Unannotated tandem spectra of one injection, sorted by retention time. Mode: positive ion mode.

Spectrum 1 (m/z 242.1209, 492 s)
s (over 30%):
182.0909; 207.2368; 224.2475; 225.2313
m (10 to 30%):
114.0269; 156.0883; 183.1797; 200.0357; 205.2097; 223.2034
w (up to 10%):
82.9013; 122.0007; 138.9878; 141.0202; 181.1639; 184.0871; 197.1223; 210.1753

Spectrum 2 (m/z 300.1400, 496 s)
s (over 30%):
283.2635
m (10 to 30%):
155.0080; 171.1081; 201.1821; 212.2595; 240.0645; 252.2624; 253.1673; 255.1211
w (up to 10%):
107.1008; 123.0397; 169.2043; 190.0158; 205.0253; 222.2659; 226.1034; 242.2163; 267.9780

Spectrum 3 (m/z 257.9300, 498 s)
s (over 30%):
240.2119; 241.2009
m (10 to 30%):
95.0473; 117.0296; 148.1890; 155.0888; 180.0805; 215.2216; 225.2734; 230.1320
w (up to 10%):
81.0139; 147.0984; 158.1022; 183.1705; 187.1683; 198.0498; 201.2214; 213.1172

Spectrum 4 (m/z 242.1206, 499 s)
s (over 30%):
181.9875; 200.0318; 207.1755; 224.1793; 225.1512
m (10 to 30%):
103.0164; 161.0461; 196.1966; 199.1426; 212.0501; 214.2560; 223.1103
w (up to 10%):
76.1068; 135.0647; 169.0294; 183.0465; 194.1127; 208.2568

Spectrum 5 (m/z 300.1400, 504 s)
s (over 30%):
264.1977; 272.2743; 282.2328; 283.2254
m (10 to 30%):
106.1384; 164.0161; 207.1664; 226.1303; 238.1770; 240.1589; 247.1837; 255.1418; 258.1485
w (up to 10%):
99.0521; 205.2263; 241.2514; 268.2156; 277.0481

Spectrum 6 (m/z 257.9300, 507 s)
s (over 30%):
240.2107; 241.0883
m (10 to 30%):
140.9700; 157.8439; 160.0342; 161.0235; 165.1430; 169.2184; 170.1594; 199.0794; 214.9883; 230.2928; 236.1738; 239.2577
w (up to 10%):
117.1332; 137.1673; 147.1392; 197.1174

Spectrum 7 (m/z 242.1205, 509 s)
s (over 30%):
182.1225; 224.2491; 225.2266
m (10 to 30%):
80.9875; 149.8170; 156.1644; 183.1027; 200.0753; 206.1759; 213.9868; 234.1074
w (up to 10%):
95.1310; 113.0953; 137.1728; 140.1855; 195.0280; 197.0238; 223.1995

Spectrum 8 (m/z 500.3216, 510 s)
s (over 30%):
415.0466; 482.3874; 483.2827
m (10 to 30%):
342.2720; 343.1366; 416.0252; 434.8865; 441.3535; 442.0935; 444.2364; 458.9370; 465.2880; 491.8606
w (up to 10%):
227.1760; 255.7421; 357.1229; 368.1968; 440.3504

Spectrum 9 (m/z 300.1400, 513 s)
s (over 30%):
240.1096; 282.3133; 283.1865
m (10 to 30%):
215.1305; 264.1620
w (up to 10%):
105.9351; 125.0866; 132.1655; 194.1337; 195.0962; 200.2071; 211.1351; 214.1665; 226.2663; 243.1675; 247.2601; 257.0119; 273.2716

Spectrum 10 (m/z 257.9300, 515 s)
s (over 30%):
198.0622; 239.1330; 240.1828; 241.0837
m (10 to 30%):
130.0429; 158.0441; 172.9583; 183.1719; 216.1184; 220.9606
w (up to 10%):
85.0043; 121.0105; 132.0079; 137.1522; 164.9399; 199.0146; 202.2495; 211.1751

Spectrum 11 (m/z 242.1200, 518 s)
s (over 30%):
182.0923; 224.0767; 225.1236
m (10 to 30%):
163.9575; 178.8322; 186.1839; 200.1729; 205.9129; 206.9718
w (up to 10%):
84.1178; 127.0092; 131.0001; 142.1818; 152.0367; 199.1790; 210.1801; 212.2159; 216.8753

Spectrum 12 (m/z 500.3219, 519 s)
s (over 30%):
415.0140; 482.3462; 483.2914
m (10 to 30%):
123.0215; 357.1045; 423.3020; 437.0691; 440.1461; 442.1928; 444.2662; 491.3193
w (up to 10%):
399.0743; 407.0876; 416.0104; 433.1216; 441.2225; 459.0226; 464.9593

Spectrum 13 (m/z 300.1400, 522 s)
s (over 30%):
282.2254; 283.1313
m (10 to 30%):
240.0706; 258.2132; 272.3010
w (up to 10%):
90.1246; 127.1327; 168.1064; 196.1152; 254.1732; 265.2649

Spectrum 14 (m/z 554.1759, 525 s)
s (over 30%):
371.1174; 494.0436; 536.4460; 537.5038
m (10 to 30%):
222.1671; 313.2034; 340.3939; 461.2442; 468.9705; 491.1353; 495.3366; 518.9124; 535.6188
w (up to 10%):
327.3920; 463.1634; 480.3476; 496.4151; 530.8943

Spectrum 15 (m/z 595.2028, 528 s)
s (over 30%):
510.1063; 535.3323; 537.2893; 553.0827; 576.6221; 577.2954
m (10 to 30%):
393.2288; 403.8033; 459.1803; 501.2122; 517.4442; 534.6506; 549.5343; 551.4073; 556.2836; 559.2310; 563.4062; 577.9323

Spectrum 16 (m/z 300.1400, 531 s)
s (over 30%):
270.0374; 283.2138
m (10 to 30%):
81.0956; 229.1409; 232.2742; 239.2187; 240.2021; 264.2621; 272.3073; 282.2162
w (up to 10%):
72.0210; 96.1069; 110.9831; 114.0484; 175.7938; 200.1729; 254.2427; 258.0888

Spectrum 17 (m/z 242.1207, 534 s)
s (over 30%):
182.0334; 200.0577; 224.1562; 225.0611
m (10 to 30%):
101.0140; 130.0820; 156.1506; 160.0819; 181.1727; 182.9693; 184.2055; 206.1408; 207.2132; 214.0680
w (up to 10%):
126.9282; 165.0318; 168.1626; 196.0431

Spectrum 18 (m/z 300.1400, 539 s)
s (over 30%):
258.2813; 282.1982; 283.2434
m (10 to 30%):
114.0779; 202.9814; 239.7658; 243.2057; 265.0676; 272.2601
w (up to 10%):
168.0902; 172.0632; 200.0487; 205.2622; 214.9468; 225.0828; 237.2133; 254.3155; 276.9956

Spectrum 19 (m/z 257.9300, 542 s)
s (over 30%):
198.1745; 230.1472; 240.1439; 241.0822
m (10 to 30%):
97.0669; 103.0957; 165.1128; 187.0808; 199.0920; 213.2164; 215.2421; 239.0997
w (up to 10%):
57.9535; 85.1056; 121.0477; 182.0234; 201.1358; 216.8637

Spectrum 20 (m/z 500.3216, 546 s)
s (over 30%):
414.9179; 482.4089; 483.3200
m (10 to 30%):
357.0445; 415.7772; 437.2036; 440.1419; 441.0985; 442.0945; 444.3046; 459.0437; 465.3088
w (up to 10%):
138.9506; 326.1627; 452.2842; 454.6699; 474.7937; 481.5785

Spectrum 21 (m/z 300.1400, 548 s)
s (over 30%):
282.2990; 283.1434
m (10 to 30%):
254.1395; 272.1459
w (up to 10%):
81.0430; 88.0434; 114.0920; 152.1696; 177.0987; 199.1031; 204.9809; 212.2662; 225.2077; 226.1828; 240.9536; 250.2177; 259.0465; 264.1830

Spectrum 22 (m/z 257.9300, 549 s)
s (over 30%):
98.9752; 257.9333
m (10 to 30%):
186.0581; 214.9541

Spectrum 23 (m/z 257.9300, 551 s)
s (over 30%):
240.2910; 241.0704
m (10 to 30%):
125.1196; 131.0840; 183.2115; 196.9958; 224.9518
w (up to 10%):
103.0131; 117.1227; 129.0128; 158.1894; 165.0966; 173.1195; 198.0813; 201.1224; 214.1940; 215.0768; 230.0425

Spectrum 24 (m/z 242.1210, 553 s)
s (over 30%):
182.1980; 200.0430; 224.2211
m (10 to 30%):
127.0193; 183.1310; 194.0624; 196.9206; 203.1737; 207.2464; 214.0526; 225.2162
w (up to 10%):
130.1749; 149.1790; 173.1145; 181.0163; 184.1807; 188.8342; 210.1913

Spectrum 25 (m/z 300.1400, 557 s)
s (over 30%):
282.0262; 283.1425
m (10 to 30%):
82.9080; 123.1064; 186.1552; 199.7672; 221.2548
w (up to 10%):
71.0279; 101.1408; 168.1116; 171.1078; 199.1509; 215.2367; 233.2408; 247.2257; 256.0800; 266.0042; 268.2857

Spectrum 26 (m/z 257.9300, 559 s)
s (over 30%):
198.0535; 239.1964; 240.1957; 241.1611
m (10 to 30%):
127.9631; 129.1225; 153.1807; 165.1266; 182.0911; 183.0836; 185.9051; 197.1188; 212.1866; 213.0713; 216.0553; 217.0939; 222.1624; 222.8287

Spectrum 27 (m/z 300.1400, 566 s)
s (over 30%):
282.2859; 283.1878
w (up to 10%):
100.0766; 106.0407; 111.0762; 122.9978; 159.0556; 168.0870; 203.2060; 212.2531; 214.9358; 240.2271; 242.2220; 254.8317; 264.2698; 272.3330; 276.8027

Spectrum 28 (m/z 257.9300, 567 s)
s (over 30%):
98.9753; 257.9331
m (10 to 30%):
214.9540

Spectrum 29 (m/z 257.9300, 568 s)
s (over 30%):
197.9821; 201.1702; 239.2162; 240.1822; 241.1920
m (10 to 30%):
123.1009; 165.1609; 168.0900; 185.1624; 186.2248; 197.0398; 213.1758; 222.2159
w (up to 10%):
128.0374; 188.1810; 199.7611; 217.0747; 224.7874

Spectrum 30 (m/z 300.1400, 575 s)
s (over 30%):
282.1755; 283.1415
m (10 to 30%):
255.1829; 258.1207; 272.3059
w (up to 10%):
138.9124; 153.9701; 182.0859; 185.1623; 212.1124; 240.1480; 254.1147; 256.1817; 258.9258; 265.1095; 268.2231; 280.2556; 284.1577

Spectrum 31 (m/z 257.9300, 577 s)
s (over 30%):
198.0351; 201.1894; 215.0210; 239.1042; 240.0761; 241.0543
m (10 to 30%):
117.1522; 152.0607; 154.1532; 183.0678; 189.0314; 197.1371; 200.0274; 212.2107; 213.1035; 229.2034; 237.2233
w (up to 10%):
163.1410

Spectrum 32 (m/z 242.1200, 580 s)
s (over 30%):
181.9392; 183.0876; 199.8266; 224.0954; 225.1335
m (10 to 30%):
80.9815; 95.0417; 99.0880; 111.9340; 138.1235; 140.0179; 170.1413; 185.1637; 196.1534; 207.0733; 208.1904
w (up to 10%):
136.0231; 153.9839

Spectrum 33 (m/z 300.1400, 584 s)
s (over 30%):
282.1573; 283.2636
m (10 to 30%):
106.0584; 169.1603; 191.1215; 224.2063; 239.1807; 241.1081; 243.1038; 265.2896
w (up to 10%):
99.0924; 123.1199; 124.0929; 137.0380; 152.0499; 227.2720; 237.0596; 239.9772

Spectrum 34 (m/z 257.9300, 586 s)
s (over 30%):
238.9163; 240.0515; 241.1157
m (10 to 30%):
129.0364; 145.1786; 170.1105; 183.1649; 197.0160; 198.0819; 199.1272; 202.1269; 204.1557; 214.8786; 216.0758; 222.1522; 227.2136; 229.2275; 230.2923

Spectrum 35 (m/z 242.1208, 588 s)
s (over 30%):
182.0465; 200.1054; 224.0758; 225.1735
m (10 to 30%):
183.2110; 184.8503; 223.1765; 228.1679
w (up to 10%):
101.9608; 120.8577; 140.0446; 168.0192; 184.0851; 186.0102; 189.1657; 199.1842; 207.0845; 212.1796

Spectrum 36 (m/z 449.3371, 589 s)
s (over 30%):
328.8339
m (10 to 30%):
123.1174; 128.9540; 132.0584; 304.0833; 358.8588; 430.7821; 435.6656

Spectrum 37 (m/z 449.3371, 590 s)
s (over 30%):
389.1068; 391.2913; 431.2930; 440.5277
m (10 to 30%):
239.0948; 363.9994; 369.2902; 408.2581; 413.1731; 432.2913
w (up to 10%):
133.0063; 285.2531; 307.2686; 321.2379; 389.9042; 405.1415; 407.4305; 426.1053

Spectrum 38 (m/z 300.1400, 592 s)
s (over 30%):
282.2273; 283.1832
m (10 to 30%):
98.0511; 114.1264; 144.1134; 170.0818; 216.1624; 240.0848; 254.8713; 265.0692; 268.3212
w (up to 10%):
112.9985; 154.9029; 169.0454; 175.9276; 181.1833; 210.0098; 255.9728

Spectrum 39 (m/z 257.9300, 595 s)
s (over 30%):
240.1464; 241.1665
m (10 to 30%):
121.9700; 215.9033; 239.1707
w (up to 10%):
120.9752; 138.0372; 141.9242; 154.0670; 164.9119; 168.1801; 184.1684; 197.1206; 198.8506; 212.0786; 212.9035; 214.9171; 223.0394

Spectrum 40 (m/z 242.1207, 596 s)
s (over 30%):
182.1328; 184.2215; 197.1718; 200.0287; 224.1495
m (10 to 30%):
95.0354; 102.0053; 108.0845; 154.0809; 156.1197; 181.1092; 195.9933
w (up to 10%):
97.9080; 101.0664; 114.1096; 131.1387; 147.0010; 160.0729

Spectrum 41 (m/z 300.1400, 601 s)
s (over 30%):
241.0756; 282.2600; 283.2013
m (10 to 30%):
122.1041; 123.0595; 168.0701; 216.1438; 240.0306; 254.0857; 258.1668; 272.2638
w (up to 10%):
125.0353; 142.1829; 156.0072; 164.1812; 215.0139; 242.2187; 243.1266

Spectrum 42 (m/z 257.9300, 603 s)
s (over 30%):
240.1449; 241.2012
m (10 to 30%):
130.1135; 136.8974; 171.0141; 174.0987; 183.1409; 200.1024; 201.1484; 209.2418; 212.0149; 215.0308; 222.1570; 223.2206; 239.2844
w (up to 10%):
174.8063; 199.1102; 232.9480

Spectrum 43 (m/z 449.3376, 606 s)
s (over 30%):
389.1611; 431.3092
m (10 to 30%):
391.2547; 432.1216; 440.3289
w (up to 10%):
223.1977; 239.2606; 284.9768; 293.1219; 363.8670; 369.1975; 377.2246; 386.0077; 403.0725; 407.2118; 413.3141; 438.2216; 441.1822

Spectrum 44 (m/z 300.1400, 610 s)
s (over 30%):
282.1949; 283.2573
m (10 to 30%):
167.9135; 184.1843; 212.9685; 227.0710; 237.1774; 239.8818; 241.2126; 256.1420
w (up to 10%):
110.9325; 149.0945; 157.8450; 220.1610; 222.0416; 225.1868; 242.0970; 246.7944

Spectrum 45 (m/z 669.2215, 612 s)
s (over 30%):
328.8342
m (10 to 30%):
106.8647; 226.8835; 297.2127; 351.0312; 371.1696; 446.9085; 465.5076; 492.5854; 499.0770; 581.0743

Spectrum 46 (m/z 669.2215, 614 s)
s (over 30%):
357.2158; 584.0470; 584.9802; 608.8760; 611.3685; 613.4267; 650.9465; 651.6638; 652.4391; 660.2745
m (10 to 30%):
328.7937; 371.0827; 532.8989; 560.3854; 597.1101; 609.9008; 621.4048; 633.0659

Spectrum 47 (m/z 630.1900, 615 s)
s (over 30%):
223.1579; 357.1157; 371.0567; 372.9996; 444.9505; 446.9400; 545.2459; 595.2762; 611.4174; 612.4272; 613.3215
m (10 to 30%):
224.9615; 340.6938; 355.1019; 372.1993; 377.2355; 415.2923; 570.3459

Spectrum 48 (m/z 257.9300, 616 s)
s (over 30%):
240.1640; 241.2505
m (10 to 30%):
187.1939; 197.2462; 197.9809; 215.0794; 239.2247
w (up to 10%):
103.0327; 129.0353; 145.0568; 154.8116; 161.1328; 199.0992; 216.1523; 216.8671; 223.1516; 227.0751; 230.1938

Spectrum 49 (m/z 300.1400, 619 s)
s (over 30%):
282.1968; 283.2668
m (10 to 30%):
123.1110; 240.1415; 241.1469; 242.9815; 248.0141; 254.2465; 264.2043; 272.2495
w (up to 10%):
194.0046; 199.1092; 199.9905; 213.1970; 228.2091; 245.1729; 246.2754; 258.2761

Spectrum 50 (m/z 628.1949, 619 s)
s (over 30%):
102.0914; 133.0859; 244.1537; 300.8348; 318.8457; 328.8363; 526.7246
m (10 to 30%):
123.9458; 125.1481; 220.2755; 234.9116; 326.8183; 358.1495; 372.6678; 385.2662; 490.4940; 555.0771

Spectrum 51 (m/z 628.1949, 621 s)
s (over 30%):
355.1513; 371.0898; 415.2199; 542.9300; 592.9372; 609.7884; 610.6641; 611.4711
m (10 to 30%):
223.0819; 326.2313; 467.4205; 507.1388; 510.2187; 562.0013; 564.9626; 568.2822; 582.4886; 606.5198

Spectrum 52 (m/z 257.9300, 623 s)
s (over 30%):
214.9439; 239.1289; 240.1494; 241.1071
m (10 to 30%):
164.8097; 196.1167; 197.2310; 200.1242; 201.2171; 216.0344; 221.2083; 226.1072
w (up to 10%):
155.0597; 167.8239; 173.0075; 183.1149; 197.9937; 229.0831

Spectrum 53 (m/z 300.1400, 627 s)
s (over 30%):
282.2587; 283.2932
m (10 to 30%):
240.2644
w (up to 10%):
114.0591; 169.2067; 179.0001; 183.1199; 199.1308; 207.2272; 209.0398; 224.1646; 236.2662; 239.2059; 241.0546; 245.1784; 254.1833; 268.2122; 273.0321

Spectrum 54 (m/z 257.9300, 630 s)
s (over 30%):
215.1645; 223.1748; 239.1837; 240.2614; 241.1555
m (10 to 30%):
113.0295; 140.1802; 159.1965; 160.1176; 198.1840; 199.2499; 212.2659; 222.2321; 226.2100; 230.1953
w (up to 10%):
70.0945; 99.0295; 229.2599

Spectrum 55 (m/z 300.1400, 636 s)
s (over 30%):
282.0748; 283.1844
m (10 to 30%):
180.1132; 258.8899; 264.9515
w (up to 10%):
112.1122; 114.0114; 121.0415; 171.1363; 199.0174; 200.0912; 211.1360; 213.1659; 267.2003; 284.1004

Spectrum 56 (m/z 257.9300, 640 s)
s (over 30%):
239.1827; 240.2703; 241.1512
m (10 to 30%):
83.0149; 114.0505; 119.0331; 159.0485; 163.0651; 183.2167; 199.0402; 212.0978; 215.0493; 216.0645; 230.2140
w (up to 10%):
59.0402; 109.9439; 174.0517; 234.9432

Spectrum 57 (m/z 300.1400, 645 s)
s (over 30%):
282.1274; 283.2476
m (10 to 30%):
114.0908; 175.9125; 212.1459; 215.0511; 223.1763; 228.2763; 240.2819; 242.0362; 244.3035; 255.0653; 258.1190; 265.3151; 270.7941
w (up to 10%):
137.1347; 142.0989; 152.1394

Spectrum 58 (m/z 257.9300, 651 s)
s (over 30%):
240.1832; 241.1691
m (10 to 30%):
99.0541; 160.1696; 177.0981; 183.0548; 196.0699; 198.1930; 200.0530; 222.9855; 229.2555; 239.3032
w (up to 10%):
103.0068; 117.0486; 185.8509; 187.1581; 199.0761; 211.9203

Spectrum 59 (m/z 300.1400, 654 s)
s (over 30%):
282.2007; 283.1124
m (10 to 30%):
152.0363; 170.9165; 258.0440; 265.0925
w (up to 10%):
113.0503; 166.9661; 168.0113; 175.8962; 195.2089; 225.2451; 226.2235; 238.0149; 239.8074; 245.1978; 264.1954; 284.2364

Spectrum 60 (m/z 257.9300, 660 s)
s (over 30%):
198.0670; 239.2570; 240.0868; 241.1408
m (10 to 30%):
139.0538; 151.0112; 152.9438; 158.9951; 172.1656; 183.1884; 187.2019; 197.0273; 198.8898; 212.0140; 213.1293; 215.1027; 223.0394; 230.2861

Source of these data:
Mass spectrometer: LTQ Velos ETD
Method: LC-MS/MS lipidomics positive mode
Run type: blank
Study: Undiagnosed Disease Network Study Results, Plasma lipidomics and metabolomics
